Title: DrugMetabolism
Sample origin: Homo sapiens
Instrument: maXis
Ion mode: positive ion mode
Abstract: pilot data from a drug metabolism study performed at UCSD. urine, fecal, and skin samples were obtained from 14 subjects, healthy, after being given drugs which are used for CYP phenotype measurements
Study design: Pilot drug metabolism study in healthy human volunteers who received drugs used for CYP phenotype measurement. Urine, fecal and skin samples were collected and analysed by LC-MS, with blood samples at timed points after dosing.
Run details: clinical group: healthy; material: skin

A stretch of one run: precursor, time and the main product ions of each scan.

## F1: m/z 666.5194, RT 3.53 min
mz,intensity
87.039,167
89.056,748
102.064,277
124.078,326
133.083,999
146.091,508
155.098,200
168.108,153
177.112,585
199.128,112
210.114,231
221.137,274
243.152,177
337.102,437

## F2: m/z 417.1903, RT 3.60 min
mz,intensity
176.115,116
181.050,123
191.139,102
228.106,109
233.078,95
281.107,106
301.077,102
341.085,106
376.084,106
387.208,286
415.047,106
415.170,123
415.260,191
417.188,999

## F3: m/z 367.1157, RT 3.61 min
mz,intensity
96.076,35
242.087,30
276.967,46
310.067,32
314.122,38
364.014,34
365.137,999
365.187,86
365.232,32
367.118,255

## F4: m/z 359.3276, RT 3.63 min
mz,intensity
123.075,95
149.058,452
163.069,235
181.119,74
240.073,71
240.232,999
241.236,288
247.033,74
253.110,67
261.119,100
264.962,71
305.187,69
311.147,88
320.126,74

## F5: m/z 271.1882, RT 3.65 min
mz,intensity
79.044,80
81.065,74
99.086,77
109.098,77
149.059,119
154.129,66
155.102,93
183.069,64
184.088,87
208.055,69
240.233,101
249.158,66
264.139,93
271.188,999

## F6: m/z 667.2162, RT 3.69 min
mz,intensity
337.104,543
338.111,100
339.111,32
353.099,999
354.104,177

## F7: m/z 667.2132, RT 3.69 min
mz,intensity
133.084,50
135.080,33
214.115,31
337.105,662
338.109,82
349.197,43
353.101,999
354.102,258
355.111,39
365.125,35
405.982,32
664.374,33
665.398,41
665.451,70

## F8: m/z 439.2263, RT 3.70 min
mz,intensity
155.102,85
163.078,105
199.140,79
205.122,91
233.069,125
237.150,79
275.129,150
294.116,207
420.106,91
436.283,318
437.171,91
437.217,165
437.253,224
439.230,999

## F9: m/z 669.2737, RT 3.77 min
mz,intensity
135.078,34
263.165,33
337.114,51
353.234,33
369.181,48
387.966,44
489.200,48
549.228,78
609.251,146
610.261,80
666.450,81
667.337,35
667.361,45
669.272,999

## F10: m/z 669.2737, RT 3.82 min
mz,intensity
155.076,34
169.102,31
209.143,36
337.103,37
367.230,42
386.195,36
549.235,84
550.231,48
553.252,32
609.252,200
610.254,44
610.294,36
667.388,51
669.272,999

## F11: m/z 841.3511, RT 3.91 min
mz,intensity
166.085,33
240.176,33
275.191,37
339.190,41
369.081,33
592.948,37
721.304,106
722.314,36
781.328,142
782.314,42
783.318,38
795.069,35
839.480,48
841.346,999

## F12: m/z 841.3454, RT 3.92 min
mz,intensity
221.134,14
339.183,14
340.194,12
465.682,13
601.255,17
602.271,12
661.279,17
721.307,60
722.312,29
781.329,144
782.310,24
783.324,13
838.508,12
841.345,999

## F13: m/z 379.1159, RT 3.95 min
mz,intensity
113.055,92
116.053,75
123.110,83
166.095,78
183.119,81
230.119,78
247.130,134
259.064,86
265.139,125
267.158,145
334.159,86
357.204,97
377.219,128
379.118,999

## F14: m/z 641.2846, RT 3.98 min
mz,intensity
133.091,118
227.127,240
245.066,131
299.150,131
337.105,269
453.183,298
453.226,112
454.182,115
455.214,163
471.186,423
607.334,170
638.388,195
639.386,118
641.286,999

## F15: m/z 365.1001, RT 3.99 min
mz,intensity
99.039,18
115.033,18
129.054,18
151.111,23
180.978,18
182.081,18
201.150,19
237.032,25
268.945,19
287.148,29
311.135,27
329.216,28
363.228,22
365.102,999

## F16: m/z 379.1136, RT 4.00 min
mz,intensity
105.028,78
116.986,73
123.077,83
124.109,68
196.119,78
229.107,78
233.228,70
263.030,78
317.249,90
331.190,78
360.248,107
377.193,112
377.223,114
379.115,999

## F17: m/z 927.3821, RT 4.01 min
mz,intensity
365.213,26
437.192,40
447.214,13
506.151,12
602.235,14
687.305,13
747.318,23
748.309,16
807.331,44
808.342,34
867.367,128
868.366,74
869.418,16
927.381,999

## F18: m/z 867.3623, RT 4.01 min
mz,intensity
415.414,59
437.175,75
437.204,55
449.221,69
453.136,54
453.173,66
628.747,67
689.653,61
747.324,65
753.339,57
807.372,100
808.336,114
863.443,55
867.358,999

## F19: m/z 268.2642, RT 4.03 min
mz,intensity
77.015,31
95.075,30
97.057,23
128.102,31
181.115,19
209.104,34
209.192,19
222.181,19
223.057,22
245.083,32
251.193,21
252.926,21
259.121,36
268.264,999

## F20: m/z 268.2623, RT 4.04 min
mz,intensity
81.063,65
93.067,57
121.093,70
125.091,60
167.065,77
202.114,50
205.187,75
209.067,67
221.129,67
223.064,57
233.191,50
249.142,114
258.166,89
268.262,999

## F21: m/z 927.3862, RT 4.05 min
mz,intensity
365.210,19
366.216,20
567.260,20
611.266,17
687.298,26
747.311,23
807.333,26
808.351,28
809.341,26
867.360,98
868.357,67
869.361,31
925.369,17
927.382,999

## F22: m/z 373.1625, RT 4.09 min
mz,intensity
99.039,93
141.125,102
149.062,213
171.103,93
179.070,90
195.140,96
268.210,93
268.268,461
269.266,90
283.155,121
295.212,148
358.009,93
371.272,266
373.160,999

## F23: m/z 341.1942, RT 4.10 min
mz,intensity
95.045,47
99.037,44
140.115,51
163.073,371
164.078,87
231.131,49
249.161,53
285.129,55
313.122,51
315.018,55
321.183,51
339.115,140
339.251,253
341.194,999

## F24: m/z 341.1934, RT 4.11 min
mz,intensity
95.047,57
133.100,51
139.109,65
149.058,69
163.073,338
167.072,85
179.104,81
208.140,65
240.234,85
281.117,59
283.023,61
287.079,63
339.249,280
341.196,999

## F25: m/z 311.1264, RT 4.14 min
mz,intensity
142.936,219
149.056,102
152.107,62
155.103,95
156.107,61
163.113,54
173.126,57
175.087,52
199.144,54
249.224,67
277.227,68
293.208,170
309.239,62
311.127,999

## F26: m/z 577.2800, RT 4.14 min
mz,intensity
135.044,70
149.055,76
206.092,72
221.151,126
261.108,86
297.071,74
311.127,999
312.128,95
329.133,103
337.102,548
365.140,164
416.847,84
493.796,72
575.312,143

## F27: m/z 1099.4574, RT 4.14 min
mz,intensity
173.100,19
317.793,16
345.213,20
418.250,17
799.356,20
919.412,35
979.416,53
980.420,42
1039.433,87
1040.432,43
1041.465,19
1065.956,22
1097.452,21
1099.454,999

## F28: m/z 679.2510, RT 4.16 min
mz,intensity
149.056,82
163.057,52
265.019,80
283.027,111
337.103,602
338.108,119
365.136,999
365.235,42
366.143,114
387.055,44
619.222,45
635.202,200
636.196,143
637.182,89

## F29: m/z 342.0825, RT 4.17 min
mz,intensity
105.029,974
106.034,82
149.057,999
150.061,90
163.072,60
212.981,82
239.001,150
265.016,147
267.010,49
281.030,67
283.026,827
284.031,92
285.027,83
342.083,103

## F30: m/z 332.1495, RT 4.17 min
mz,intensity
105.030,56
149.057,999
150.061,112

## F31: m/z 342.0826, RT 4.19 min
mz,intensity
105.029,940
149.057,999
150.060,118
163.072,111
182.973,33
212.985,59
238.998,210
265.015,151
267.018,104
281.034,91
283.027,737
284.031,77
285.029,109
342.083,130

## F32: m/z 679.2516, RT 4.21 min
mz,intensity
124.074,42
149.060,58
177.102,36
337.105,577
338.110,137
363.120,61
365.136,999
365.234,46
366.139,282
367.144,30
677.209,51
677.440,42

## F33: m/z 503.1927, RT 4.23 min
mz,intensity
105.029,79
149.057,999
150.062,87
193.083,160
194.086,82
293.103,75
337.128,140
501.318,50

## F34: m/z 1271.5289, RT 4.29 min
mz,intensity
611.231,17
739.256,19
1031.481,15
1091.450,25
1091.503,17
1151.480,34
1152.483,34
1153.521,16
1211.509,55
1212.513,54
1213.505,16
1254.857,24
1268.543,16
1271.531,999

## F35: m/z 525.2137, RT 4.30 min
mz,intensity
165.092,28
199.164,32
209.116,25
233.107,28
261.107,92
262.995,29
283.014,30
305.096,102
414.703,26
417.674,35
507.358,33
516.278,39
522.329,34
525.209,999

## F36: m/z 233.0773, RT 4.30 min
mz,intensity
79.049,49
105.027,134
151.104,42
167.949,30
179.938,59
181.055,55
184.954,42
192.050,55
203.175,47
233.079,999

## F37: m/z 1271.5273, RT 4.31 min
mz,intensity
205.094,25
427.293,23
437.297,18
566.180,18
650.323,19
1091.483,26
1151.438,19
1151.493,27
1152.437,23
1152.478,21
1211.508,88
1212.518,35
1256.088,19
1271.530,999

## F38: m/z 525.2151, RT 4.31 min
mz,intensity
149.056,77
157.081,70
163.071,62
233.146,46
261.112,65
305.100,104
309.180,57
345.183,45
365.153,57
409.125,98
420.867,45
483.330,49
489.325,46
525.209,999

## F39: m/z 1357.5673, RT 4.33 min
mz,intensity
665.757,14
812.247,13
830.339,15
851.988,15
910.062,15
997.516,14
1177.466,21
1237.520,15
1238.592,14
1297.548,47
1298.538,58
1299.547,22
1354.618,17
1357.566,999

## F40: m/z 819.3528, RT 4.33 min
mz,intensity
121.058,95
156.947,101
177.107,155
183.119,171
263.125,95
277.197,95
293.211,101
483.173,98
507.307,136
561.354,108
620.753,117
672.099,127
760.338,117
819.351,999

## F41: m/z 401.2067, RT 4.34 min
mz,intensity
133.966,46
147.046,51
157.079,49
173.080,51
197.090,51
282.279,170
285.229,49
289.086,64
345.140,173
354.218,56
364.310,71
379.005,54
399.310,61
401.206,999

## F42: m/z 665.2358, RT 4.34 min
mz,intensity
337.104,410
338.111,88
351.120,999
352.126,195

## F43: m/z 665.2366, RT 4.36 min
mz,intensity
337.105,764
338.108,206
351.120,999
352.125,292

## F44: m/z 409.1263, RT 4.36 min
mz,intensity
97.099,110
109.099,121
140.076,96
163.072,100
251.123,110
282.069,110
303.201,127
349.245,114
351.123,117
368.184,107
371.299,100
407.145,200
407.198,165
409.124,999

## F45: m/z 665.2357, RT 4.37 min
mz,intensity
89.055,45
133.079,63
166.086,36
337.104,770
338.107,131
339.114,43
351.121,999
352.125,289
353.124,40
357.149,38
416.927,33
451.723,33
663.389,50
663.423,114

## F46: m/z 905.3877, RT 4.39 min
mz,intensity
177.115,73
219.111,75
253.062,73
351.250,86
355.060,69
356.158,89
446.201,73
666.312,111
686.308,69
786.355,106
817.004,86
826.819,86
845.362,75
905.394,999

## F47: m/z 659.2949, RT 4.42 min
mz,intensity
133.084,253
159.107,65
306.161,61
314.851,61
337.106,412
345.181,999
346.183,303
365.142,87
495.226,63
579.372,74
608.129,76
639.421,76
657.373,123
657.500,76

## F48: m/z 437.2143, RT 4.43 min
mz,intensity
123.110,91
149.057,132
175.075,103
177.054,88
257.225,100
261.077,91
339.205,97
381.728,100
401.252,91
409.160,91
420.199,91
435.181,106
435.278,157
437.210,999

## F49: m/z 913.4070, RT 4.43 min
mz,intensity
264.132,98
397.490,92
415.211,151
416.209,95
424.214,82
495.254,79
605.288,77
681.803,106
746.354,85
794.383,122
854.365,98
861.060,82
911.554,108
913.401,999

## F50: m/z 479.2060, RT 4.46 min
mz,intensity
89.057,33
99.043,27
163.071,32
171.095,25
283.174,25
284.154,25
326.164,33
331.178,29
441.376,48
459.367,26
465.319,34
476.349,26
477.321,58
479.205,999

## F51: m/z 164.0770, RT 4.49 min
mz,intensity
105.029,999
106.033,133
164.077,468

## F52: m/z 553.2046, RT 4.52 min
mz,intensity
89.054,69
149.057,83
165.089,22
193.085,38
293.216,20
333.092,51
431.172,21
549.813,21
550.301,26
550.645,63
551.320,157
551.576,82
551.661,33
553.205,999

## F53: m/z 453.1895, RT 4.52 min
mz,intensity
123.116,33
163.130,28
171.019,23
229.153,23
255.158,38
329.175,31
347.192,73
410.138,43
436.290,32
450.184,28
451.138,24
451.266,31
451.298,25
453.189,999

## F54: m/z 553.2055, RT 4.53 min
mz,intensity
87.040,13
133.083,13
177.110,10
188.096,12
193.083,12
333.097,49
431.163,12
550.328,26
550.390,10
550.640,13
551.321,109
551.569,27
551.654,75
553.204,999

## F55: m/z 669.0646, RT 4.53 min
mz,intensity
89.055,53
133.085,68
166.087,50
177.111,27
188.100,34
232.127,32
291.226,22
371.164,22
666.414,37
666.726,62
667.082,137
667.347,33
667.411,158
669.059,999

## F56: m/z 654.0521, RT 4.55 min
mz,intensity
89.054,62
133.084,63
144.072,42
166.088,49
177.113,88
199.122,38
232.128,41
247.207,33
276.155,45
353.172,33
451.236,33
652.044,73
652.392,171
654.048,999

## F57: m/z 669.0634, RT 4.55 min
mz,intensity
89.054,51
133.085,109
166.088,58
226.121,49
291.227,53
365.136,48
366.140,43
551.307,51
666.427,54
666.725,86
666.915,38
667.058,156
667.397,175
669.059,999

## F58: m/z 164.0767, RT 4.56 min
mz,intensity
105.029,999
106.032,87
164.077,372

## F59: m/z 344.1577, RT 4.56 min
mz,intensity
105.029,138
163.073,999
164.077,102

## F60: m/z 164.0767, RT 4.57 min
mz,intensity
105.029,999
106.033,120
164.076,325
